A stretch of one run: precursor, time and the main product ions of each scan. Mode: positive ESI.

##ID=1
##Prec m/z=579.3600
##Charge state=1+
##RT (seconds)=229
peak_mz  Int.
294.1666  0.24
295.1691  0.01
308.1821  1.00
309.1866  0.08
310.1978  0.01
324.1471  0.02
342.1585  0.03
404.1838  0.11
405.1920  0.17
406.1926  0.06
407.1987  0.04
475.2199  0.01

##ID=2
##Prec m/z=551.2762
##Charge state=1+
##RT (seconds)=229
peak_mz  Int.
205.0803  0.15
217.0803  0.02
237.1063  0.05
249.1064  0.32
250.1092  0.01
261.1065  0.03
293.1324  0.26
294.1348  0.02
325.1583  0.23
326.1615  0.02
337.1584  1.00
338.1613  0.07
369.1843  0.17
370.1863  0.01
551.2761  0.26

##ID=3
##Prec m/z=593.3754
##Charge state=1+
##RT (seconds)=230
peak_mz  Int.
70.0060  0.03
305.1356  0.06
306.1667  1.00
307.1701  0.14
308.1821  0.89
309.1852  0.07
310.1978  0.75
311.2007  0.08
322.1316  0.07
326.1591  0.01
328.1699  0.01
340.1420  0.07

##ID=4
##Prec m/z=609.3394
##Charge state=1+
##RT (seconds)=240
peak_mz  Int.
142.0172  0.04
160.0277  0.06
178.0383  0.01
186.0069  0.01
204.0170  0.01
257.1052  0.05
275.1160  0.02
306.1364  0.08
324.1470  1.00
325.1502  0.08
342.1575  0.84
343.1610  0.08
347.1628  0.01
365.1733  0.13
366.1762  0.01
591.3297  0.02
609.3391  0.18

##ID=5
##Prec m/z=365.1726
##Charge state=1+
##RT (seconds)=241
peak_mz  Int.
142.0172  0.09
160.0277  0.18
163.0723  0.04
167.0851  0.02
177.0880  0.02
178.0383  0.04
186.0068  0.03
204.0175  0.02
208.1015  0.02
215.1271  0.10
239.0946  0.02
257.1053  0.11
275.1156  0.05
280.1209  0.03
297.1359  0.02
306.1366  0.12
324.1472  1.00
325.1505  0.11
342.1577  0.81
343.1614  0.07
347.1591  0.02
365.1706  0.20

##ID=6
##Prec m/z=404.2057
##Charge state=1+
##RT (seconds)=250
peak_mz  Int.
67.0542  0.17
70.0650  0.11
72.0806  0.08
95.0489  0.84
156.1016  0.13
217.1218  0.15
220.0722  0.06
225.1266  0.07
249.1107  0.07
255.1005  0.08
270.1247  0.10
272.1277  0.06
273.1110  0.06
274.1428  0.07
301.1058  0.07
340.1900  0.06
341.1704  0.06
368.1840  0.10
369.1674  0.06
386.1949  0.23
387.1778  0.07
404.2000  1.00

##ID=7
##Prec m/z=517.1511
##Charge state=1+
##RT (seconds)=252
peak_mz  Int.
258.0668  0.24
259.0742  0.08
271.0746  0.09
272.0822  0.14
274.0616  0.03
277.0670  0.02
287.0516  0.03
289.0850  0.18
290.0923  0.14
294.0699  0.04
303.1013  0.02
304.1083  0.14
305.0621  0.15
309.0934  0.28
310.0961  0.03
322.0646  0.11
337.0882  0.09
338.0941  0.02
355.0985  1.00
356.1017  0.10
499.2622  0.02
517.1518  0.03

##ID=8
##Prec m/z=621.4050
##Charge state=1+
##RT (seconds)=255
peak_mz  Int.
86.0962  0.01
318.1798  0.01
320.1822  0.11
321.1855  0.08
322.1976  1.00
323.2010  0.10
324.2127  0.01
338.1617  0.01

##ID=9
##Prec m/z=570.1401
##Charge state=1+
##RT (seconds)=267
peak_mz  Int.
95.0849  0.01
155.0443  0.01
164.0188  0.02
176.0186  0.01
177.0266  0.07
177.0872  0.01
207.0978  0.01
261.1017  0.02
302.1280  0.03
324.1095  0.04
336.1093  0.01
355.0916  0.01
379.1152  0.03
380.1190  0.01
408.1188  0.02
466.1411  0.01
494.1396  0.02
508.1217  0.01
523.1446  0.44
524.1486  0.08
529.2746  0.01
570.1396  1.00

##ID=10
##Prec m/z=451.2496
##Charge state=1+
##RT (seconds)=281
peak_mz  Int.
81.0697  0.03
95.0488  0.02
95.0853  0.03
107.0852  0.02
109.1007  0.02
121.1008  0.02
165.1271  0.03
174.0546  0.02
177.0878  1.00
178.0917  0.04
193.1188  0.02
207.0983  0.85
208.1018  0.05
253.1400  0.13
269.1344  0.02
283.1504  0.39
284.1535  0.03
298.1427  0.05
301.1608  0.09
329.1920  0.06
359.2033  0.02
377.2125  0.05

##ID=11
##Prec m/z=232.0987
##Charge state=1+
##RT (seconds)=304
peak_mz  Int.
230.0835  0.01
232.0985  1.00

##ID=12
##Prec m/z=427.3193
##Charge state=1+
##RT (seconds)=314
peak_mz  Int.
69.0698  0.33
71.0490  0.26
81.0697  0.55
83.0853  0.35
85.0645  0.86
95.0853  0.32
109.1009  0.20
123.1164  0.61
131.0851  0.25
141.1270  1.00
143.0852  0.22
145.1007  0.26
147.1163  0.33
209.1318  0.44
213.1631  0.53
249.1631  0.24
267.1736  0.44
285.1839  0.67
286.1913  0.78
287.1992  0.62
409.3114  0.35
427.3233  0.67

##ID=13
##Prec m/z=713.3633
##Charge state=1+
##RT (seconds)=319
peak_mz  Int.
81.0696  0.01
107.0850  0.01
155.0448  0.04
177.0878  0.06
207.0982  0.08
232.0993  0.01
245.1062  0.01
261.1062  0.05
273.1059  0.01
293.1319  0.02
305.1317  0.02
337.1583  1.00
338.1610  0.07
369.1843  0.48
370.1866  0.04
381.1836  0.02
413.2105  0.07
619.3027  0.01
651.3270  0.65
652.3297  0.12
683.3520  0.26
684.3552  0.05

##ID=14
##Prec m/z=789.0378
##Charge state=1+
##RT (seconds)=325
peak_mz  Int.
155.0446  0.02
199.0707  0.05
201.0651  0.01
245.1065  1.00
246.1099  0.11
254.0920  0.01
268.1070  0.01
286.1177  0.01
296.1018  0.03
314.1125  0.03
342.1469  0.01
370.1409  0.05
371.1443  0.01
398.1356  0.12
399.1426  0.10
400.1463  0.01
425.1589  0.02
507.1138  0.07
508.1166  0.01
527.0319  0.16
528.0344  0.03

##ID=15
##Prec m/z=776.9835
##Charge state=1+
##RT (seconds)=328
peak_mz  Int.
130.0648  0.02
155.0447  0.05
214.0968  0.03
242.0917  0.04
245.1066  1.00
246.1099  0.11
252.0760  0.03
266.0917  0.02
269.0792  0.01
270.0865  0.22
271.0891  0.02
311.1049  0.01
366.0023  0.04
370.1410  0.03
381.1331  0.01
398.1358  0.09
399.1427  0.06
495.0599  0.36
496.0626  0.06
527.0322  0.04
631.0859  0.01
649.0978  0.02

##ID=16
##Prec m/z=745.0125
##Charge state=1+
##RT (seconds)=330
peak_mz  Int.
130.0648  0.03
155.0447  0.09
171.0397  0.03
199.0709  0.03
245.1066  1.00
246.1100  0.10
252.0761  0.04
254.0918  0.02
265.0839  0.02
266.0915  0.05
270.0866  0.14
282.0863  0.05
283.0941  0.06
284.1010  0.03
370.1411  0.04
381.1335  0.02
398.1359  0.13
399.1423  0.05
495.0599  0.32
496.0629  0.05
648.0884  0.02
745.0128  0.03

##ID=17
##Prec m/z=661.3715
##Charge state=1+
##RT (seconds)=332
peak_mz  Int.
81.0697  0.04
93.0697  0.03
95.0853  0.05
107.0853  0.04
109.1010  0.05
121.1011  0.04
123.1164  0.03
135.1163  0.04
147.1164  0.03
149.1320  0.03
163.0724  0.05
177.0878  0.84
178.0918  0.04
207.0984  1.00
208.1016  0.04
239.1249  0.04
253.1401  0.06
269.1350  0.07
283.1505  0.61
284.1540  0.05
301.1610  0.21
315.1767  0.07

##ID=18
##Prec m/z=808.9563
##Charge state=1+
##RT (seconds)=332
peak_mz  Int.
155.0446  0.07
245.1065  1.00
246.1099  0.11
270.0865  0.05
342.1467  0.02
370.1410  0.06
371.1446  0.01
381.1329  0.02
398.1357  0.15
399.1429  0.13
400.1465  0.02
463.0879  0.01
527.0320  0.28
528.0345  0.05
535.1710  0.01
681.0671  0.01

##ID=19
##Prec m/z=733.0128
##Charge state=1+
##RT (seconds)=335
peak_mz  Int.
155.0446  1.00
185.0705  0.04
214.0969  0.08
232.0988  0.30
233.1066  0.84
234.1099  0.08
242.0917  0.13
243.0916  0.04
250.9606  0.09
252.0760  0.14
254.0916  0.11
269.0789  0.04
270.0865  0.81
271.0898  0.06
366.0022  0.33
368.1256  0.04
369.1331  0.41
370.1363  0.06
483.0598  0.06
505.1603  0.04
523.1713  0.03
619.0859  0.09

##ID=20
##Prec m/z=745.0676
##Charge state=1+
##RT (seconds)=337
peak_mz  Int.
155.0447  0.26
181.0603  0.14
199.0708  1.00
200.0743  0.05
214.0970  0.04
232.0989  0.19
233.1066  0.36
242.0917  0.08
245.1067  0.22
252.0761  0.22
254.0918  0.09
268.1073  0.06
270.0866  0.58
271.0897  0.05
296.1022  0.10
298.1180  0.10
347.9917  0.08
366.0023  0.21
369.1334  0.11
413.1596  0.11
495.0594  0.07
663.1126  0.05

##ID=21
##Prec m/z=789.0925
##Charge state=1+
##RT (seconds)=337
peak_mz  Int.
86.0597  0.03
139.0499  0.03
153.0654  0.04
181.0602  0.11
183.0547  0.03
199.0708  1.00
200.0742  0.04
201.0652  0.08
232.0987  0.14
233.1064  0.16
245.1066  0.10
254.0915  0.05
268.1072  0.08
286.1178  0.10
296.1020  0.32
297.1054  0.03
298.1176  0.13
314.1125  0.40
315.1157  0.04
392.0178  0.03
410.0283  0.12
413.1594  0.13

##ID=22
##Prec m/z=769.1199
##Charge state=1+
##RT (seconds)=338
peak_mz  Int.
199.0708  0.05
245.1066  1.00
246.1099  0.11
296.1018  0.02
425.1593  0.05
426.1632  0.01
443.1698  0.02
507.1138  0.16
508.1168  0.03
705.1759  0.01

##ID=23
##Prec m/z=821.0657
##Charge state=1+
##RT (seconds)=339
peak_mz  Int.
86.0598  0.04
153.0654  0.05
181.0603  0.11
183.0547  0.05
199.0709  1.00
200.0744  0.05
201.0654  0.12
221.0527  0.48
222.0562  0.05
232.0989  0.22
233.1065  0.19
245.1066  0.12
254.0917  0.07
268.1075  0.12
286.1179  0.14
296.1021  0.47
297.1059  0.05
298.1177  0.18
314.1126  0.53
315.1154  0.06
410.0285  0.15
413.1593  0.16

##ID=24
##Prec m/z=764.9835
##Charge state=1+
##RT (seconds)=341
peak_mz  Int.
114.0182  0.03
155.0446  1.00
156.0484  0.04
232.0988  0.20
233.1066  0.61
234.1100  0.07
243.0909  0.05
250.9607  0.06
252.0760  0.11
254.0917  0.16
270.0865  0.16
310.0954  0.03
326.0913  0.04
366.0022  0.05
368.1251  0.07
369.1332  0.78
370.1364  0.13
483.0592  0.03
505.1604  0.10
523.1708  0.07
619.0861  0.28
620.0886  0.07

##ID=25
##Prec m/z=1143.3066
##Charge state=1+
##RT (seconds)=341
peak_mz  Int.
153.0654  0.03
181.0602  0.10
183.0548  0.04
199.0708  1.00
200.0743  0.04
201.0653  0.05
232.0988  0.15
233.1064  0.13
254.0915  0.08
268.1073  0.12
286.1177  0.08
296.1020  0.48
297.1052  0.04
298.1176  0.19
314.1125  0.34
378.0563  0.04
413.1594  0.26
414.1621  0.03
431.1698  0.10
495.1138  0.07
675.1653  0.19
693.1763  0.06

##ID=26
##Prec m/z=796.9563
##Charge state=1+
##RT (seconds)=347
peak_mz  Int.
114.0183  0.03
155.0447  0.85
156.0485  0.03
232.0990  0.14
233.1067  0.44
234.1103  0.04
243.0912  0.03
252.0762  0.14
253.0830  0.04
254.0917  0.09
263.0775  0.02
270.0856  0.05
300.1122  0.04
310.0963  0.05
326.0916  0.08
341.1388  0.03
369.1334  1.00
370.1366  0.16
505.1607  0.04
523.1714  0.08
651.0588  0.13
652.0620  0.04

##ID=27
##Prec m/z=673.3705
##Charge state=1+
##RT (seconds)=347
peak_mz  Int.
177.0879  1.00
178.0921  0.03
207.0984  0.99
208.1015  0.04
225.1091  0.01
253.1401  0.06
269.1350  0.03
283.1507  0.47
284.1533  0.03
301.1611  0.11
329.1924  0.03
359.2031  0.02
377.2134  0.03

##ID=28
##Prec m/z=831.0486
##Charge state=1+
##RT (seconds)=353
peak_mz  Int.
197.0550  0.01
199.0711  0.04
245.1067  1.00
246.1101  0.10
254.0925  0.01
268.1069  0.01
296.1022  0.03
314.1117  0.01
328.1070  0.04
423.1434  0.01
425.1602  0.02
440.1476  0.01
441.1543  0.11
442.1589  0.02
507.1143  0.07
508.1170  0.02
539.0882  0.02
569.0420  0.10
570.0450  0.02
711.5508  0.02

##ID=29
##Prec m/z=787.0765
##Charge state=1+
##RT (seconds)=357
peak_mz  Int.
86.0598  0.04
139.0499  0.03
153.0654  0.05
181.0603  0.13
184.0729  0.06
197.0553  0.20
199.0708  1.00
200.0743  0.04
232.0989  0.26
233.1065  0.28
252.0760  0.06
256.1070  0.04
268.1072  0.05
284.1022  0.08
294.0866  0.16
296.1021  0.14
298.1181  0.11
312.0969  0.24
314.1127  0.08
408.0128  0.12
411.1437  0.05
413.1595  0.11

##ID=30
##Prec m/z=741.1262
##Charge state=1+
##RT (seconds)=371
peak_mz  Int.
70.0650  0.08
95.0853  0.03
109.1010  0.03
181.0604  0.04
183.0760  1.00
184.0796  0.04
199.0709  0.37
232.0989  0.26
233.1062  0.10
268.1075  0.03
280.1074  0.11
282.1230  0.11
296.1022  0.10
298.1179  0.17
314.1127  0.07
397.1646  0.14
398.1684  0.03
413.1594  0.08
415.1754  0.03
431.1695  0.03
659.1722  0.09
660.1740  0.03

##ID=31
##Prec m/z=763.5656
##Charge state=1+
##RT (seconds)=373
peak_mz  Int.
58.0653  0.02
86.0962  0.01
183.0988  0.01
269.1714  0.02
355.2456  0.01
397.2917  0.02
551.4271  0.01
657.5031  0.02
663.5151  0.08
664.5193  0.02
675.5138  1.00
676.5171  0.28
703.5450  0.09
704.5480  0.03
745.5557  0.09
746.5585  0.02
763.5660  0.34

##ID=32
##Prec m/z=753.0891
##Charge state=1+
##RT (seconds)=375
peak_mz  Int.
155.0449  0.07
197.0554  1.00
198.0590  0.05
232.0990  0.63
233.1065  0.46
234.1100  0.04
252.0761  0.04
255.0749  0.03
256.1078  0.03
261.1017  0.03
284.1023  0.08
296.1018  0.03
312.0971  0.25
316.1075  0.03
326.0915  0.07
376.0409  0.05
411.1441  0.37
412.1472  0.06
428.1465  0.03
429.1541  0.06
493.0981  0.04
671.1359  0.03

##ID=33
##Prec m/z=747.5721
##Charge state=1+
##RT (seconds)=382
peak_mz  Int.
408.2257  0.01
729.5612  0.11
730.5653  0.04
747.5715  1.00

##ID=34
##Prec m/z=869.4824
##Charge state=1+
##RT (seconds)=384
peak_mz  Int.
95.0102  0.03
125.0206  0.05
139.0363  0.04
141.0519  0.05
169.0467  0.28
170.0547  0.05
185.0418  0.05
187.0576  0.05
199.0572  0.10
211.0572  0.12
227.0519  0.05
228.0600  0.05
243.0470  0.20
245.0627  0.07
300.1171  0.22
301.1243  0.11
399.1971  0.05
493.2752  0.08
591.3483  0.05
649.4264  0.24
650.4280  0.05
869.4825  1.00

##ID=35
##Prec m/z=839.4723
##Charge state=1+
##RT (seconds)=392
peak_mz  Int.
95.0101  0.05
138.0284  0.03
139.0362  0.04
141.0519  0.05
169.0467  0.12
170.0546  0.03
185.0416  0.14
199.0573  0.08
201.0364  0.03
211.0573  0.07
227.0521  0.07
228.0595  0.03
243.0469  0.36
245.0625  0.07
270.1068  0.11
271.1139  0.06
285.0935  0.04
435.2700  0.04
493.2760  0.12
591.3492  0.06
619.4156  0.09
839.4722  1.00

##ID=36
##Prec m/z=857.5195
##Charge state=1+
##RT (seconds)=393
peak_mz  Int.
83.0102  0.02
95.0101  0.03
96.0180  0.03
112.0129  0.02
113.0206  0.06
157.0468  0.03
169.0467  0.05
185.0416  0.07
186.0493  0.02
201.0365  0.17
202.0439  0.03
203.0520  0.03
230.0755  0.07
262.0653  0.02
427.2288  0.06
453.2810  0.17
454.2856  0.03
551.3542  0.05
649.4262  0.16
650.4296  0.04
695.4681  0.04
857.5194  1.00

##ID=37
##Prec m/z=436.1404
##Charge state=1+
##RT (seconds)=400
peak_mz  Int.
55.0181  0.02
55.0544  0.04
83.0490  0.04
111.0802  0.04
251.0696  0.04
306.0462  0.06
307.0952  0.12
308.0987  0.04
309.0694  0.02
321.1067  0.03
334.0919  0.04
335.0853  1.00
336.0884  0.31
336.1336  0.06
337.0914  0.02
337.1378  0.02
347.1214  0.03
373.1008  0.07
374.1040  0.03
391.1114  0.03
393.1269  0.03
436.1409  0.04

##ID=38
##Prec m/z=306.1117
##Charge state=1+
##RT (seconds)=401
peak_mz  Int.
69.0699  0.01
81.0696  0.02
95.0853  0.02
113.0594  0.06
114.0628  0.04
137.0595  0.01
140.0491  0.03
144.0804  0.02
145.0643  0.07
157.0517  0.05
160.0755  0.01
170.0595  0.02
172.0753  0.02
185.0469  0.02
200.0701  0.37
201.0737  0.03
218.0806  0.49
219.0844  0.03
246.0754  0.78
247.0789  0.06
279.1011  0.01
306.1116  1.00

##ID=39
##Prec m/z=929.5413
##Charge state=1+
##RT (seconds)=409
peak_mz  Int.
95.0101  0.02
139.0364  0.01
141.0520  0.03
143.0311  0.01
169.0468  0.04
185.0417  0.09
199.0571  0.04
211.0573  0.03
227.0520  0.04
243.0471  0.20
245.0628  0.03
260.0861  0.03
292.0758  0.02
437.2855  0.03
457.2395  0.05
495.2916  0.11
496.2964  0.02
593.3645  0.04
691.4363  0.14
692.4402  0.03
725.4781  0.03
929.5418  1.00

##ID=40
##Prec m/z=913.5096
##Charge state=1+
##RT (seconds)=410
peak_mz  Int.
95.0102  0.04
138.0284  0.03
139.0364  0.02
141.0520  0.04
169.0468  0.09
185.0417  0.13
199.0568  0.07
211.0574  0.06
227.0521  0.07
243.0471  0.36
244.0509  0.02
245.0626  0.07
342.1275  0.05
343.1349  0.03
437.2862  0.04
441.2084  0.03
495.2916  0.14
496.2957  0.03
593.3647  0.08
707.4299  0.03
709.4462  0.03
913.5101  1.00

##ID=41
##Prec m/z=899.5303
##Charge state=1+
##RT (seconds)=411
peak_mz  Int.
95.0101  0.04
141.0520  0.03
157.0467  0.03
169.0468  0.07
185.0417  0.10
199.0572  0.04
201.0366  0.05
211.0573  0.03
227.0521  0.04
243.0471  0.23
245.0627  0.04
427.2293  0.04
437.2858  0.03
453.2808  0.04
495.2914  0.11
593.3644  0.04
649.4266  0.04
691.4360  0.11
692.4384  0.02
695.4646  0.03
703.4741  0.04
899.5308  1.00

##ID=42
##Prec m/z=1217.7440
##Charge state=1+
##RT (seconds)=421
peak_mz  Int.
86.0597  0.11
199.1435  0.28
227.1383  0.29
241.1175  0.55
255.1331  0.15
312.1907  0.50
326.2062  0.42
354.2010  0.78
368.2166  0.12
411.2585  0.12
439.2535  0.80
453.2691  1.00
454.2715  0.10
538.3220  0.30
552.3380  0.32
623.3733  0.44
637.3892  0.50
708.4254  0.38
722.4413  0.47
775.5724  0.12
807.4937  0.60
808.4963  0.11

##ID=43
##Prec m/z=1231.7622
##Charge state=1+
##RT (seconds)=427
peak_mz  Int.
86.0597  0.14
199.1434  0.28
227.1382  0.45
255.1330  0.84
312.1906  0.57
326.2061  0.53
340.2215  0.10
368.2164  0.92
411.2585  0.13
425.2743  0.12
453.2691  1.00
454.2719  0.11
467.2844  0.89
468.2871  0.10
552.3376  0.38
566.3523  0.26
637.3890  0.53
651.4048  0.43
722.4413  0.47
736.4570  0.42
821.5095  0.57
822.5126  0.14

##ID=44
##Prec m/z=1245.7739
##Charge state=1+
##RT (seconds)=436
peak_mz  Int.
86.0597  0.08
199.1434  0.15
227.1382  0.24
255.1330  0.57
326.2061  0.54
327.2092  0.05
340.2216  0.06
368.2165  0.59
369.2181  0.05
425.2742  0.12
467.2845  1.00
468.2874  0.12
510.3268  0.06
566.3525  0.30
651.4048  0.47
652.4074  0.07
665.4203  0.04
736.4570  0.49
737.4597  0.09
750.4713  0.04
835.5250  0.35
836.5262  0.08

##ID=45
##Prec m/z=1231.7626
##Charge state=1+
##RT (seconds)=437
peak_mz  Int.
86.0596  0.13
199.1433  0.33
227.1380  0.44
255.1328  0.72
312.1903  0.65
326.2058  0.43
368.2162  0.77
411.2582  0.14
425.2738  0.10
453.2687  1.00
454.2714  0.10
467.2841  0.67
552.3373  0.36
566.3519  0.19
637.3884  0.57
638.3912  0.09
651.4043  0.32
722.4407  0.52
723.4438  0.09
736.4565  0.31
821.5087  0.57
822.5115  0.12

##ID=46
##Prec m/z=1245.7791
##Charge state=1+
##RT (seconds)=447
peak_mz  Int.
86.0596  0.12
199.1432  0.29
227.1380  0.32
255.1327  0.67
256.1358  0.03
326.2057  0.71
327.2089  0.05
340.2212  0.08
368.2160  0.61
369.2166  0.05
425.2737  0.15
467.2840  1.00
468.2867  0.11
510.3262  0.07
566.3517  0.28
567.3549  0.04
651.4038  0.41
652.4067  0.06
736.4561  0.41
737.4591  0.07
835.5242  0.28
836.5251  0.06

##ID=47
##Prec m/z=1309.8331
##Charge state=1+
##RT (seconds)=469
peak_mz  Int.
156.1374  0.15
159.1119  0.14
170.1166  0.18
184.1323  0.39
187.1068  0.19
199.1431  0.46
227.1378  0.47
239.1377  0.37
253.1533  0.64
257.1481  0.21
271.1638  0.28
286.1746  0.12
310.2105  0.12
338.2055  0.49
340.2210  0.15
352.2210  0.65
356.2157  0.50
370.2312  0.51
468.2788  0.19
469.2991  1.00
554.3511  0.87
756.4806  0.48

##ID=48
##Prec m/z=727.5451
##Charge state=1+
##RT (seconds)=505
peak_mz  Int.
184.0730  0.03
251.1610  0.03
293.2078  0.03
308.2936  0.08
309.2970  0.03
627.4929  0.06
639.4931  1.00
640.4964  0.26
667.5245  0.08
668.5253  0.03
708.5928  0.04
709.5260  0.07

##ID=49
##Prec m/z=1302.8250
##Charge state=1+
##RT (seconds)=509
peak_mz  Int.
350.2030  0.01
463.2874  0.01
490.2977  0.01
548.3398  0.02
647.4077  0.01
661.4224  0.02
732.4583  0.01
774.5049  0.04
775.5102  0.01
819.5270  0.02
845.5410  0.02
902.5634  0.03
944.6079  0.01
1046.6813  0.01
1073.6530  0.02
1098.6838  0.03
1099.6864  0.01
1182.7458  0.01
1200.7548  0.12
1201.7563  0.05
1284.8116  0.01
1302.8230  1.00

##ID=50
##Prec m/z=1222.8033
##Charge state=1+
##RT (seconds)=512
peak_mz  Int.
86.0962  0.04
142.1224  0.03
143.1176  0.05
170.1171  0.25
171.1112  0.03
199.1436  0.05
241.1540  0.74
242.1567  0.04
284.1965  0.03
298.2108  0.03
312.2271  0.19
340.2219  1.00
341.2247  0.08
453.3058  0.77
454.3090  0.09
538.3585  1.00
539.3616  0.12
651.4414  0.36
652.4431  0.06
764.5235  0.12
765.5263  0.02
1021.6236  0.03

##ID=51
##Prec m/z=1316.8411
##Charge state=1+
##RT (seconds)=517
peak_mz  Int.
364.2188  0.01
477.3027  0.02
504.3134  0.01
562.3543  0.03
647.4083  0.01
675.4373  0.03
788.5209  0.04
833.5422  0.02
834.5305  0.01
859.5579  0.01
916.5793  0.03
944.5999  0.02
1046.6788  0.01
1087.6689  0.02
1112.7003  0.04
1113.7003  0.01
1196.7615  0.01
1214.7704  0.13
1215.7723  0.05
1298.8289  0.02
1299.8241  0.01
1316.8387  1.00

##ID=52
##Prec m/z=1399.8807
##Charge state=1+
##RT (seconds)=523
peak_mz  Int.
364.2189  0.01
446.2725  0.02
463.2872  0.02
490.2983  0.02
548.3407  0.02
617.3599  0.01
642.3920  0.04
744.4597  0.05
758.4741  0.03
846.5263  0.04
847.5272  0.01
871.5581  0.03
916.5795  0.01
942.5958  0.01
999.6168  0.02
1027.6385  0.01
1170.7085  0.02
1195.7402  0.02
1297.8085  0.11
1298.8101  0.04
1381.8678  0.01
1399.8802  1.00

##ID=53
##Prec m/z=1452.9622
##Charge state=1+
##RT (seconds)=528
peak_mz  Int.
156.1377  0.13
184.1327  0.34
199.1435  0.25
227.1383  0.29
253.1539  0.62
271.1645  0.31
300.1906  0.12
324.2270  0.08
340.2216  0.11
352.2218  0.50
366.2372  0.30
370.2321  0.43
384.2480  0.25
385.2449  0.07
468.2798  0.20
483.3160  0.84
484.3188  0.08
537.3016  0.07
568.3682  1.00
569.3715  0.10
840.5391  0.65
841.5421  0.10

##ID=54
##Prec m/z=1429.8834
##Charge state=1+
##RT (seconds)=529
peak_mz  Int.
462.2666  0.02
477.3023  0.03
504.3132  0.03
562.3539  0.03
633.3540  0.01
658.3858  0.04
760.4523  0.05
770.4727  0.01
788.4835  0.05
862.5201  0.04
901.5681  0.04
946.5865  0.01
947.5739  0.01
972.6044  0.01
1029.6270  0.02
1057.6494  0.01
1200.7185  0.02
1225.7477  0.03
1327.8185  0.12
1328.8217  0.04
1411.8680  0.01
1429.8802  1.00

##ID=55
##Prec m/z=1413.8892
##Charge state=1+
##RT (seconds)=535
peak_mz  Int.
364.2186  0.01
446.2723  0.02
477.3024  0.02
504.3139  0.02
562.3553  0.02
617.3568  0.01
642.3920  0.03
744.4598  0.05
772.4898  0.03
846.5266  0.04
885.5743  0.03
930.5940  0.01
956.6088  0.01
1013.6324  0.02
1184.7203  0.01
1209.7563  0.02
1210.7585  0.01
1293.8135  0.01
1311.8240  0.11
1312.8273  0.04
1395.8899  0.01
1413.8877  1.00

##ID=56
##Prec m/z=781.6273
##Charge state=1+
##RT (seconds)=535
peak_mz  Int.
57.0699  0.01
60.0809  0.02
67.0541  0.01
69.0698  0.02
72.0806  0.02
81.0696  0.02
86.0598  0.01
86.0962  0.10
95.0854  0.02
97.1009  0.01
124.9994  0.04
146.9814  0.03
184.0728  0.93
185.0764  0.07
227.1247  0.02
236.1482  0.03
251.1608  0.02
306.2781  0.04
379.2819  0.03
395.2650  0.01
763.6130  0.01
781.6282  1.00

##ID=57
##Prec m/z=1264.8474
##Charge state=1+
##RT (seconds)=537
peak_mz  Int.
142.1222  0.03
143.1173  0.04
170.1169  0.26
171.1106  0.02
199.1436  0.04
241.1538  0.77
242.1567  0.04
284.1959  0.04
298.2108  0.03
312.2269  0.20
340.2216  1.00
341.2245  0.06
369.2473  0.02
453.3054  0.76
454.3087  0.07
538.3581  0.98
539.3611  0.10
651.4410  0.37
652.4435  0.05
764.5233  0.13
765.5254  0.02
1063.6726  0.04

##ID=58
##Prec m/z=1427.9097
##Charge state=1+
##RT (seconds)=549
peak_mz  Int.
362.2401  0.01
462.2668  0.01
475.3241  0.03
502.3346  0.02
560.3763  0.03
658.3876  0.03
760.4539  0.04
786.5052  0.05
787.5096  0.01
862.5196  0.03
899.5889  0.04
900.5943  0.01
944.6077  0.01
970.6219  0.01
1027.6473  0.03
1198.7380  0.02
1223.7697  0.04
1224.7728  0.01
1325.8402  0.13
1326.8440  0.04
1409.8942  0.01
1427.9042  1.00

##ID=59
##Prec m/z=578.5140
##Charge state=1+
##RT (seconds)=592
peak_mz  Int.
55.0544  0.25
57.0700  0.68
60.0445  1.00
67.0542  0.59
69.0698  0.54
71.0854  0.41
81.0697  0.88
83.0853  0.58
85.1009  0.30
93.0696  0.31
95.0853  1.00
97.1010  0.42
107.0853  0.24
109.1009  0.56
121.1008  0.33
123.1163  0.24
135.1165  0.27
262.2522  0.43
280.2627  0.41
298.2731  0.38
560.5015  0.75
578.5167  0.64

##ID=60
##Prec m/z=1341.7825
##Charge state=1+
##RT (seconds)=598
peak_mz  Int.
410.1400  0.18
412.1557  0.74
412.2807  0.14
430.1662  0.37
440.1885  0.19
465.1308  0.21
483.2059  0.23
484.2129  1.00
485.2178  0.21
501.2159  0.54
502.2235  0.56
525.2395  0.41
607.2439  0.16
609.2972  0.15
697.3110  0.24
769.3824  0.23
823.4319  0.25
841.4401  0.67
869.4721  0.34
894.4806  0.59
912.4906  1.00
913.4927  0.24

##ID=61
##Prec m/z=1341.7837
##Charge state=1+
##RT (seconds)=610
peak_mz  Int.
410.1389  0.17
412.1559  0.74
412.2802  0.13
430.1665  0.41
440.1877  0.18
465.1308  0.17
483.2055  0.22
484.2132  1.00
485.2209  0.15
501.2158  0.59
502.2231  0.63
525.2402  0.42
609.2958  0.16
697.3091  0.26
769.3832  0.26
823.4299  0.26
841.4396  0.67
842.4442  0.15
869.4713  0.33
894.4790  0.51
912.4910  0.99
913.4932  0.24

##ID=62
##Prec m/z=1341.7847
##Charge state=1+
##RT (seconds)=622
peak_mz  Int.
410.1397  0.17
412.1558  0.77
412.2816  0.16
430.1664  0.39
440.1886  0.18
453.1830  0.15
465.1318  0.17
483.2059  0.24
484.2130  1.00
485.2183  0.17
501.2160  0.56
502.2234  0.61
525.2397  0.46
609.2963  0.15
697.3114  0.25
769.3828  0.26
823.4305  0.25
841.4402  0.63
869.4721  0.28
894.4798  0.45
912.4910  0.85
913.4938  0.18

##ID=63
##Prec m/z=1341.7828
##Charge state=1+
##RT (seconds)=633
peak_mz  Int.
410.1397  0.16
412.1558  0.56
430.1663  0.31
440.1873  0.12
453.1827  0.11
465.1309  0.13
483.2059  0.18
484.2130  0.75
485.2201  0.11
501.2161  0.52
502.2230  0.44
525.2396  0.31
609.2975  0.11
697.3098  0.17
769.3834  0.18
823.4308  0.21
841.4400  0.62
842.4435  0.13
869.4724  0.26
894.4798  0.50
912.4911  1.00
913.4944  0.20

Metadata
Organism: Alternaria
Instrument: Q Exactive
Material: fungal culture extract
Time: 3 weeks
Extract: ethyl acetate
Method: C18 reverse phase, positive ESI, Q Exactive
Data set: Chemical and Genetic Fungal Diversity
Keywords: LCMS, ALTERNARIA
